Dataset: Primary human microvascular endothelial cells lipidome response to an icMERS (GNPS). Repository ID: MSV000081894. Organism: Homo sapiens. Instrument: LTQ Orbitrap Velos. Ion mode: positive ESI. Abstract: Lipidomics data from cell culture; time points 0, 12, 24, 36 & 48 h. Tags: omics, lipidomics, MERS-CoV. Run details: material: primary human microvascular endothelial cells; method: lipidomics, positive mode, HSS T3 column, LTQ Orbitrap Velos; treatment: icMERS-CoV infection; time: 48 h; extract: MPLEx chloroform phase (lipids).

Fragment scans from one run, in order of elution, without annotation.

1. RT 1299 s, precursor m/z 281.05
(111.1529;3),
(123.1102;6),
(137.1206;9),
(141.0221;3),
(151.0911;9),
(155.1411;3),
(165.1438;7),
(169.1203;4),
(183.2347;7),
(193.1518;4),
(197.2192;8),
(206.1096;5),
(207.2154;17),
(211.1945;6),
(225.2092;6),
(235.2196;24),
(245.2143;27),
(246.2276;8),
(263.2071;100),
(264.2276;23)

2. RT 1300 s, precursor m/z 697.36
(281.3257;10),
(283.2232;16),
(322.7684;11),
(323.3757;41),
(340.0742;8),
(375.2767;7),
(405.3810;7),
(425.3309;6),
(563.0952;6),
(585.5743;11),
(599.5717;6),
(609.8126;7),
(610.4750;29),
(621.5302;17),
(623.3916;9),
(637.3864;84),
(638.5661;15),
(639.3585;95),
(641.1594;10),
(651.5883;13),
(652.4687;7),
(661.5519;11),
(662.3117;8),
(665.5343;15),
(678.6151;18),
(679.5444;96),
(680.3858;100),
(688.6959;14)

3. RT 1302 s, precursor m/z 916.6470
(309.2713;45),
(353.2692;5),
(441.4025;5),
(637.3601;21),
(856.7140;6),
(899.6540;100)

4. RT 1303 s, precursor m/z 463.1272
(123.1616;4),
(151.1578;4),
(255.1967;7),
(309.2406;15),
(337.3000;3),
(349.3893;4),
(350.3327;4),
(351.3106;50),
(363.3649;4),
(376.3231;4),
(389.2997;5),
(403.3675;7),
(405.4019;11),
(407.1925;34),
(419.3301;3),
(421.4608;3),
(427.4743;7),
(444.4471;24),
(445.4067;100),
(446.3519;10),
(454.1611;8)

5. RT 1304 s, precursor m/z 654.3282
(90.9569;4),
(150.8725;4),
(383.1602;4),
(386.7986;4),
(393.0818;6),
(443.0271;4),
(464.3719;3),
(464.3954;3),
(525.1768;26),
(581.2402;100),
(637.3024;27),
(646.6227;4)

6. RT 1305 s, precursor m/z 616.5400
(140.1293;4),
(461.4973;9),
(462.4709;4),
(475.5526;7),
(476.4868;25),
(477.4582;12),
(502.5646;31),
(503.4838;100),
(504.4276;48),
(600.4476;4)

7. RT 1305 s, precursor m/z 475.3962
(321.3199;16),
(363.3109;53),
(364.3175;9),
(403.3810;6),
(419.2480;100),
(457.4185;7),
(460.3885;13)

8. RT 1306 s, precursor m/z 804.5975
(97.1004;6),
(111.1160;4),
(117.0903;15),
(131.0698;7),
(133.0852;100),
(175.0956;3),
(177.1113;29),
(221.1376;3),
(283.2621;13),
(284.2654;10),
(285.2671;4)

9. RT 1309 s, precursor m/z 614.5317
(140.1519;4),
(460.4487;11),
(475.4581;27),
(501.4906;9),
(502.4768;100),
(503.4454;7),
(599.5526;3)

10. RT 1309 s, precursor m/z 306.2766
(95.0848;9),
(97.1006;3),
(109.1005;14),
(123.1163;7),
(124.1115;2),
(127.1112;29),
(135.1163;2),
(137.1319;3),
(138.1271;9),
(141.1268;13),
(152.1428;16),
(155.1423;13),
(162.1270;3),
(164.1425;3),
(166.1219;5),
(166.1582;16),
(169.1578;4),
(176.1425;4),
(180.1376;6),
(180.1739;17),
(190.1583;5),
(194.1529;5),
(204.1736;4),
(208.1685;8),
(218.1895;3),
(278.2828;11),
(288.2669;16),
(306.2776;100)

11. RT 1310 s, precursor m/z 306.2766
(97.1202;3),
(127.1370;29),
(141.1275;22),
(152.1594;6),
(166.1959;32),
(176.1964;4),
(178.1792;3),
(180.1812;32),
(190.2144;7),
(192.2342;3),
(194.2439;11),
(204.2060;7),
(206.1843;8),
(208.2056;19),
(218.1375;5),
(278.2926;6),
(288.3297;100),
(289.2920;6)

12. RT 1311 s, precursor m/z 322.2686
(123.1326;5),
(151.1458;6),
(163.2032;5),
(165.2165;8),
(177.2299;4),
(181.1920;5),
(182.1848;5),
(192.2398;8),
(195.1229;5),
(196.2369;4),
(209.2532;26),
(210.2313;15),
(220.2159;21),
(221.2044;3),
(223.2666;7),
(237.2000;6),
(238.2637;7),
(249.2907;3),
(251.3083;4),
(252.2783;7),
(263.3062;6),
(264.2836;8),
(265.2447;8),
(286.1764;6),
(287.1869;10),
(303.3719;21),
(304.2859;100),
(305.2868;45)

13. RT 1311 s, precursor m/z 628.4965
(97.1005;5),
(111.1164;3),
(117.0904;9),
(131.0695;4),
(133.0853;100),
(177.1113;29),
(221.1368;3),
(227.1995;4),
(285.2767;3),
(460.4102;7),
(583.5148;19)

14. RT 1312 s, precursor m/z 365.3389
(95.0848;47),
(97.1004;21),
(107.0848;14),
(109.1005;79),
(111.1162;23),
(121.1005;20),
(123.0799;12),
(123.1162;100),
(125.0954;7),
(127.1112;8),
(135.0799;12),
(135.1162;20),
(137.0951;10),
(137.1318;34),
(139.1109;9),
(149.0593;8),
(149.1319;18),
(151.1474;27),
(163.1473;16),
(165.1631;15),
(177.1630;13),
(191.1791;9),
(253.1199;7),
(309.1775;16),
(309.2025;15),
(320.2940;12),
(347.2958;9),
(347.3394;14)

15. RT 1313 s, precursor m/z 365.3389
(109.0637;6),
(123.0903;16),
(137.1801;4),
(149.0504;3),
(151.1187;8),
(163.1633;4),
(179.2218;4),
(191.2023;4),
(205.2557;6),
(221.1943;3),
(233.2563;6),
(239.2638;4),
(253.2455;4),
(263.2184;3),
(281.2785;3),
(291.2534;4),
(305.2650;5),
(307.3034;7),
(309.1985;18),
(319.3709;4),
(329.3288;14),
(347.2767;100),
(348.3357;6)

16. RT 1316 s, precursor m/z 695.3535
(184.1647;16),
(242.2689;7),
(284.3333;22),
(309.3835;9),
(320.6980;8),
(475.4541;17),
(495.5204;9),
(503.5055;10),
(579.5547;11),
(583.2543;22),
(589.4067;8),
(592.2754;9),
(602.9722;8),
(621.4821;8),
(635.4911;19),
(637.7502;9),
(639.4502;20),
(642.7378;21),
(649.6780;16),
(651.6008;10),
(655.5385;8),
(659.4588;11),
(661.6372;9),
(672.2974;10),
(677.6575;42),
(678.6046;100),
(686.4735;71),
(687.0916;89)

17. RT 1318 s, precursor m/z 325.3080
(97.1185;4),
(99.1129;6),
(109.1297;13),
(123.1087;16),
(125.0905;5),
(127.1068;3),
(151.1526;15),
(163.1643;4),
(165.1558;18),
(167.1740;3),
(177.2137;4),
(179.1829;6),
(183.1942;5),
(191.1668;10),
(193.1880;9),
(195.1112;3),
(219.2331;4),
(233.1921;4),
(251.3022;4),
(265.2231;4),
(267.2712;4),
(269.1707;5),
(279.2564;4),
(289.3136;39),
(307.2709;100)

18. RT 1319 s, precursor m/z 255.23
(143.1329;3),
(157.1756;5),
(171.1464;7),
(185.1695;9),
(195.1273;24),
(199.1995;10),
(219.2249;24),
(237.2239;100)

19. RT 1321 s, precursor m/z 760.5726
(97.1004;6),
(111.1162;4),
(117.0903;15),
(131.0698;5),
(133.0852;100),
(175.0957;4),
(177.1113;29),
(184.0725;26),
(221.1373;3),
(283.2619;7),
(284.2651;5)

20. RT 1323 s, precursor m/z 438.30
(266.2796;4),
(284.2783;29),
(420.2787;100),
(421.3041;32)

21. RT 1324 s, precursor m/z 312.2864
(71.0832;9),
(81.0980;25),
(95.1134;37),
(109.1107;32),
(123.0925;27),
(125.1094;9),
(135.1650;5),
(137.1105;18),
(149.1852;7),
(151.1738;8),
(185.0078;4),
(187.1664;5),
(191.1726;5),
(201.2143;7),
(205.0984;5),
(215.1827;4),
(221.2788;10),
(229.2896;8),
(239.2519;79),
(253.2905;10),
(255.1965;5),
(257.2579;100),
(267.2186;12),
(271.2498;11),
(277.3040;8),
(281.2560;12),
(285.2781;7),
(295.2474;94)

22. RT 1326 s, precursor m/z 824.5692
(309.2651;31),
(806.9095;10),
(807.6192;100)

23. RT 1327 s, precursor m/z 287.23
(123.1394;8),
(135.0717;41),
(137.0603;12),
(147.1924;5),
(149.1230;29),
(151.1538;4),
(163.1642;43),
(171.1888;3),
(177.1253;19),
(185.0443;3),
(187.2031;4),
(189.1173;15),
(191.2303;11),
(199.1680;4),
(203.2144;25),
(205.2551;5),
(213.2444;8),
(215.2546;5),
(217.2306;20),
(227.2696;8),
(229.2395;9),
(231.2026;67),
(241.2686;4),
(243.2652;11),
(245.2673;15),
(259.3137;11),
(269.2368;100),
(270.2376;5)

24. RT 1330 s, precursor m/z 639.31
(337.0220;4),
(338.0260;4),
(339.0260;3),
(369.1806;9),
(393.0852;6),
(394.0877;10),
(395.0895;9),
(471.1201;4),
(526.1808;16),
(527.1837;36),
(582.2428;21),
(583.2460;100),
(611.3217;7),
(639.3102;15)

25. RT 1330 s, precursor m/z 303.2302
(135.0799;3),
(149.0592;7),
(173.0953;22),
(177.0902;8),
(191.1059;4),
(201.1265;85),
(219.1372;6),
(303.2306;100)

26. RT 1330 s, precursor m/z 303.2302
(149.1270;7),
(177.2298;5),
(191.0998;14),
(201.1398;100),
(205.2280;3),
(217.2773;3),
(219.1340;15),
(285.2690;30)

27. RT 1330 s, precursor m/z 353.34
(95.0848;47),
(97.1004;46),
(107.0851;5),
(109.1005;100),
(111.1162;48),
(121.1004;11),
(123.1162;77),
(125.0954;6),
(125.1318;17),
(127.1112;17),
(135.1162;12),
(137.1318;50),
(149.1319;28),
(151.1474;59),
(163.1473;11),
(165.1630;20),
(177.1629;12),
(179.1782;9),
(191.1786;33),
(193.1944;14),
(205.1943;7),
(233.2259;7),
(275.2717;6),
(307.2977;4),
(317.3192;6),
(318.2877;5),
(335.2917;12),
(336.2964;22)

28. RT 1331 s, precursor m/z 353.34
(81.0963;8),
(83.0798;7),
(95.1005;31),
(97.1254;18),
(109.0869;58),
(123.1329;47),
(125.1095;18),
(139.1564;8),
(151.1524;83),
(153.1133;4),
(179.2123;25),
(191.1605;35),
(193.2119;65),
(205.2383;8),
(207.1814;12),
(219.2653;8),
(221.2321;4),
(233.2689;11),
(275.2892;13),
(293.2426;8),
(295.2635;5),
(297.2352;9),
(307.3119;10),
(309.3331;19),
(317.3387;59),
(326.3981;13),
(335.4033;100),
(336.4071;78)

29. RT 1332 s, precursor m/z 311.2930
(95.1250;7),
(123.1226;4),
(239.2974;8),
(257.2092;9),
(276.2986;7),
(280.3031;5),
(284.2957;12),
(294.2901;100),
(295.2668;7)

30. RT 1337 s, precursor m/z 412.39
(140.9777;23),
(159.0491;17),
(211.1715;5),
(221.1000;6),
(227.0000;16),
(239.1541;41),
(283.2064;4),
(299.2936;4),
(310.3339;4),
(331.0142;5),
(338.3685;4),
(349.4144;5),
(352.3379;16),
(354.3060;26),
(355.3756;14),
(356.3174;37),
(357.3185;5),
(367.4109;10),
(370.2124;9),
(376.3388;47),
(377.4267;15),
(380.2294;4),
(382.3647;5),
(383.2944;6),
(384.3397;6),
(393.3424;16),
(394.3900;100),
(395.3819;63)

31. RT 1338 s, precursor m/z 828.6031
(309.2639;44),
(353.3039;3),
(441.3385;4),
(811.5896;100)

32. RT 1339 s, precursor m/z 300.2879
(95.0848;10),
(97.1004;4),
(109.1004;8),
(123.1160;5),
(239.2363;9),
(282.2779;24),
(283.2618;88),
(300.2883;100)

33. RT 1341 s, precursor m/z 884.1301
(339.9823;16),
(510.1093;100),
(528.0829;21),
(867.1863;10)

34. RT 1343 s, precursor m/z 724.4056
(233.2595;8),
(283.2999;7),
(387.4052;8),
(533.0538;11),
(549.4916;8),
(590.4019;8),
(619.4369;14),
(637.6904;10),
(638.4893;26),
(647.6539;8),
(656.6843;7),
(661.6284;23),
(664.6368;11),
(665.5796;9),
(666.5927;27),
(668.5007;8),
(678.3255;8),
(687.0226;10),
(688.6953;11),
(689.6536;26),
(690.5323;11),
(692.6140;14),
(694.6089;11),
(705.8997;28),
(706.7673;100),
(707.6023;65),
(714.9850;13),
(715.7239;66)

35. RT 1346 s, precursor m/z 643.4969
(378.3234;9),
(445.3318;11),
(475.3107;8),
(490.4213;10),
(501.3273;5),
(531.3550;100),
(557.4143;29),
(587.4559;6),
(613.5150;11),
(625.4822;5)

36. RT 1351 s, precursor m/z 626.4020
(283.3440;3),
(341.2218;33),
(553.3361;16),
(608.0561;4),
(609.4089;100)

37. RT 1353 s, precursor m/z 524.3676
(184.0767;20),
(469.0974;100),
(506.3720;60),
(507.3236;7)

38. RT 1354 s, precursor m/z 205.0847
(107.1296;4),
(121.1458;8),
(135.0936;55),
(147.1492;3),
(149.0714;100),
(163.2092;24),
(177.1970;8),
(187.1890;17)

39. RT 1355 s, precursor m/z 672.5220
(97.1005;6),
(111.1162;4),
(117.0904;13),
(131.0696;4),
(133.0853;100),
(177.1112;24)

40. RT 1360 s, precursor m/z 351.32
(95.1042;3),
(109.0877;9),
(123.0872;6),
(127.1182;10),
(137.1044;5),
(151.1139;10),
(165.1161;5),
(191.1589;7),
(193.1699;3),
(207.2527;3),
(225.2089;3),
(239.1882;64),
(267.1755;3),
(291.2720;3),
(293.2764;14),
(295.1331;7),
(305.2446;5),
(309.3582;3),
(315.3362;11),
(333.3256;84),
(351.3236;100)

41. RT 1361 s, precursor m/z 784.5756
(309.2708;43),
(724.5435;4),
(766.3564;3),
(767.5204;100),
(775.6782;4)

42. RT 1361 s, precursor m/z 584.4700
(97.1004;4),
(102.0906;8),
(111.1161;3),
(117.0904;6),
(123.1161;7),
(133.0852;100),
(147.1161;4),
(177.1112;26),
(202.1064;7),
(216.1221;16),
(219.1731;4),
(220.1768;4),
(283.2621;4),
(337.0202;4),
(338.0250;9),
(339.0266;17),
(340.0297;7),
(394.0884;8),
(395.0894;19),
(396.0922;14),
(461.4128;8),
(471.1205;8),
(472.1239;11),
(527.1834;13),
(528.1855;50)

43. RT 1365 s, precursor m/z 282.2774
(149.1148;4),
(163.1428;3),
(170.1546;3),
(184.1601;3),
(212.2713;4),
(247.2228;52),
(265.2617;100)

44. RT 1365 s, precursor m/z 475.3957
(209.1502;1),
(289.0609;1),
(307.0718;2),
(321.2749;4),
(345.1234;6),
(363.1342;8),
(363.2723;11),
(401.1854;7),
(403.3523;1),
(419.1961;11),
(460.3737;3),
(475.3972;100)

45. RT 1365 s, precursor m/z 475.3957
(321.3471;11),
(363.3142;44),
(364.3385;8),
(403.4387;3),
(419.2560;100),
(457.3878;6),
(460.3881;10)

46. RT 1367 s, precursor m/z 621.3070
(322.3018;6),
(353.2029;10),
(508.4998;4),
(561.5923;3),
(565.3145;100),
(566.2862;19),
(602.5698;3),
(603.5370;9)

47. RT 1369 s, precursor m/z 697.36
(283.2298;13),
(309.3087;21),
(310.3073;16),
(323.3257;18),
(509.3920;3),
(610.3591;20),
(623.4490;6),
(637.3878;30),
(638.5031;8),
(639.4825;46),
(641.4427;4),
(655.3417;13),
(662.5915;3),
(663.6765;4),
(665.5402;5),
(678.9782;12),
(679.7112;60),
(680.5294;100),
(688.8911;6)

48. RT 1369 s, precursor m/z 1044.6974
(99.0433;3),
(133.0853;9),
(171.1373;10),
(227.1996;11),
(309.2773;100)

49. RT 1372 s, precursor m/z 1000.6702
(99.0433;3),
(133.0853;8),
(155.0695;3),
(171.1372;24),
(227.1994;27),
(309.2771;100)

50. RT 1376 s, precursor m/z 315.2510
(56.9650;14),
(99.1137;43),
(100.9900;67),
(199.0511;100),
(217.1224;15),
(231.2303;4),
(297.2574;8)

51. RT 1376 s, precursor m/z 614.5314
(140.1332;4),
(460.4911;11),
(475.4612;29),
(501.5871;9),
(502.4845;100),
(503.4282;5),
(596.5546;18),
(597.4826;4),
(599.5298;4)
